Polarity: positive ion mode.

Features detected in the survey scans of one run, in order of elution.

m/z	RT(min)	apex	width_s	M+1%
764.055	10.61	6.1e3	2	-
772.057	10.61	5.8e3	1	68
229.896	10.61	5.8e3	2	-
291.888	10.61	5.4e3	2	-
445.824	10.61	5.4e3	2	-
199.951	10.61	5.2e3	2	-
346.260	10.61	5.0e3	2	-
422.762	10.61	4.7e3	1	-
798.074	10.61	4.5e3	1	-
456.754	10.61	4.1e3	1	-
242.913	10.61	1.1e4	5	-
143.982	10.61	1.1e4	2	-
611.539	10.61	8.1e3	2	45
477.762	10.61	7.9e3	2	-
343.196	10.61	7.6e3	2	-
381.740	10.61	7.4e3	2	-
360.848	10.61	7.2e3	2	-
408.771	10.61	6.5e3	2	-
394.749	10.61	6.2e3	3	-
473.738	10.61	6.1e3	2	-
416.780	10.61	5.9e3	2	-
339.287	10.61	5.8e3	2	-
370.749	10.61	5.6e3	3	-
601.519	10.61	5.2e3	3	-
370.246	10.61	5.0e3	3	-
575.505	10.61	4.7e3	3	-
173.930	10.61	4.2e3	2	-
625.523	10.61	3.7e3	1	-
561.523	10.61	3.6e3	2	-
599.498	10.61	3.5e3	3	-
388.260	10.61	3.2e3	3	-
435.307	10.61	3.1e3	2	-
270.622	10.61	2.9e3	2	-
420.763	10.62	1.0e4	2	-
299.889	10.62	9.6e3	3	-
472.733	10.62	9.4e3	2	48
485.742	10.62	5.9e3	2	-
335.163	10.62	5.2e3	1	-
359.166	10.62	4.0e3	2	-
269.919	10.62	3.4e3	14	-
463.257	10.62	3.0e3	3	-
471.720	10.62	2.6e3	2	-
472.234	10.62	2.4e3	2	-
167.985	10.62	8.4e3	4	-
231.141	10.62	5.1e3	4	-
480.720	10.62	4.1e3	3	-
434.307	10.62	3.6e3	3	82
376.819	10.62	3.6e3	3	-
466.216	10.62	3.1e3	2	88
481.724	10.62	3.1e3	3	-
493.734	10.62	2.6e3	1	-
495.244	10.62	2.5e3	2	-
246.861	10.63	1.0e4	2	-
953.428	10.63	6.7e3	2	-
135.992	10.63	6.0e3	4	-
943.407	10.63	5.0e3	2	-
286.892	10.63	4.6e3	4	-
217.107	10.63	4.0e3	4	-
300.892	10.63	3.5e3	3	-
981.449	10.63	3.2e3	2	-
348.825	10.63	3.2e3	18	-
336.191	10.63	2.4e3	2	-
281.858	10.63	2.3e3	3	-
486.821	10.63	8.6e3	6	-
129.953	10.63	7.9e3	23	-
254.915	10.63	6.4e3	3	-
285.895	10.63	4.6e3	4	-
296.860	10.63	4.0e3	3	-
955.426	10.63	3.7e3	2	-
500.841	10.63	3.6e3	9	-
295.867	10.63	3.5e3	3	-
150.995	10.63	3.0e3	2	-
359.818	10.63	3.0e3	3	-
969.418	10.63	2.8e3	1	-
525.855	10.63	2.6e3	5	-
541.865	10.63	2.4e3	6	-
200.974	10.63	2.3e3	2	-
91.009	10.63	2.1e3	5	-
104.958	10.63	2.1e3	5	-
261.891	10.64	1.1e4	6	-
133.928	10.64	1.1e4	3	-
125.082	10.64	9.5e3	7	-
184.002	10.64	8.5e3	13	-
99.513	10.64	7.7e3	6	-
225.911	10.64	7.1e3	4	-
279.859	10.64	7.1e3	3	-
186.955	10.64	6.2e3	7	-
155.975	10.64	6.1e3	7	-
294.865	10.64	4.9e3	4	-
524.853	10.64	4.6e3	9	-
504.833	10.64	4.4e3	8	-
243.919	10.64	4.2e3	2	-
238.943	10.64	4.2e3	4	-
213.888	10.64	3.8e3	3	-
264.873	10.64	3.6e3	4	-
117.959	10.64	3.4e3	7	-
72.938	10.64	3.3e3	20	-
201.975	10.64	3.2e3	5	-
197.916	10.64	2.4e3	3	-
126.128	10.64	2.1e3	9	-
111.019	10.64	2.1e3	3	-
91.505	10.64	7.5e3	6	-
363.788	10.64	5.7e3	17	-
156.986	10.64	4.7e3	6	-
149.082	10.64	4.0e3	7	-
378.814	10.64	3.7e3	5	-
127.458	10.64	3.5e3	7	-
88.509	10.64	3.4e3	10	-
154.003	10.64	3.4e3	18	-
100.510	10.64	3.3e3	5	-
69.995	10.64	2.5e3	3	-
94.965	10.64	2.5e3	4	-
482.830	10.64	2.5e3	10	-
98.513	10.65	1.2e4	14	-
156.988	10.65	4.7e3	3	-
223.990	10.65	4.0e3	7	-
195.992	10.65	3.9e3	8	-
252.971	10.65	3.2e3	4	-
147.970	10.65	2.5e3	8	-
127.967	10.66	8.6e3	4	-
303.883	10.66	8.5e3	7	-
90.009	10.66	6.8e3	8	-
108.961	10.66	6.2e3	6	-
136.463	10.66	6.1e3	7	-
204.968	10.66	2.5e3	6	-
270.915	10.66	2.5e3	5	-
115.978	10.66	1.2e4	11	-
278.894	10.66	8.2e3	7	-
149.956	10.66	6.8e3	6	-
184.985	10.66	4.0e3	6	-
274.904	10.66	2.4e3	4	-
245.914	10.67	3.4e3	9	-
256.941	10.67	5.2e3	11	-
227.942	10.67	2.3e3	4	-
243.922	10.68	4.0e3	21	-
388.842	10.68	3.8e3	14	-
262.919	10.68	2.9e3	8	-
477.771	10.68	2.6e3	8	-
176.971	10.68	1.3e4	16	-
82.014	10.68	4.1e3	15	-
229.142	10.68	2.1e3	4	-
239.966	10.69	1.2e4	8	-
392.815	10.69	1.2e4	8	12
211.957	10.69	2.5e3	10	-
61.008	10.69	5.2e3	9	-
265.900	10.69	5.0e3	10	-
244.946	10.69	4.7e3	12	-
148.976	10.70	5.6e3	15	-
246.861	10.70	4.7e3	2	-
56.966	10.70	2.8e3	13	-
349.856	10.70	2.0e3	10	-
372.869	10.70	3.8e3	10	36
365.828	10.70	2.8e3	14	-
167.549	10.70	2.8e3	14	-
227.945	10.70	2.5e3	14	-
297.875	10.71	6.7e3	14	-
236.939	10.71	6.4e3	5	-
237.907	10.71	5.4e3	9	-
231.904	10.71	5.1e3	3	-
315.876	10.71	2.4e3	5	-
293.898	10.71	2.3e3	9	-
233.965	10.71	2.0e3	11	-
279.092	10.71	5.3e3	45	18
449.780	10.71	2.6e3	11	-
433.805	10.71	2.4e3	9	-
325.870	10.72	3.2e3	14	-
73.532	10.72	3.0e3	9	-
272.933	10.72	6.2e3	4	-
410.828	10.72	2.3e3	10	-
332.851	10.73	2.6e3	13	-
191.940	10.74	4.0e3	12	-
226.955	10.74	3.3e3	11	-
321.898	10.74	2.7e3	31	-
338.902	10.74	2.3e3	19	36
217.994	10.74	2.1e3	3	-
131.972	10.75	6.5e3	33	-
261.895	10.75	4.6e3	5	-
298.878	10.75	2.8e3	14	-
211.953	10.76	2.6e3	46	-
404.812	10.77	2.1e3	14	-
236.942	10.77	5.5e3	3	-
231.904	10.77	4.3e3	3	-
175.535	10.79	2.9e3	22	-
257.975	10.79	3.3e3	2	-
219.896	10.80	1.3e4	7	-
199.976	10.80	3.4e3	21	-
320.829	10.80	3.3e3	21	-
285.895	10.81	3.1e3	3	-
279.910	10.81	2.2e3	8	-
155.992	10.82	5.5e3	8	-
246.864	10.82	5.7e3	8	-
234.949	10.82	3.0e3	2	-
246.861	10.83	6.0e3	8	-
302.926	10.83	3.8e3	33	-
264.873	10.83	2.5e3	12	-
407.831	10.83	2.4e3	24	-
285.892	10.83	3.3e3	8	-
318.896	10.84	5.9e3	3	-
274.951	10.84	2.2e3	4	-
210.935	10.84	2.2e3	25	-
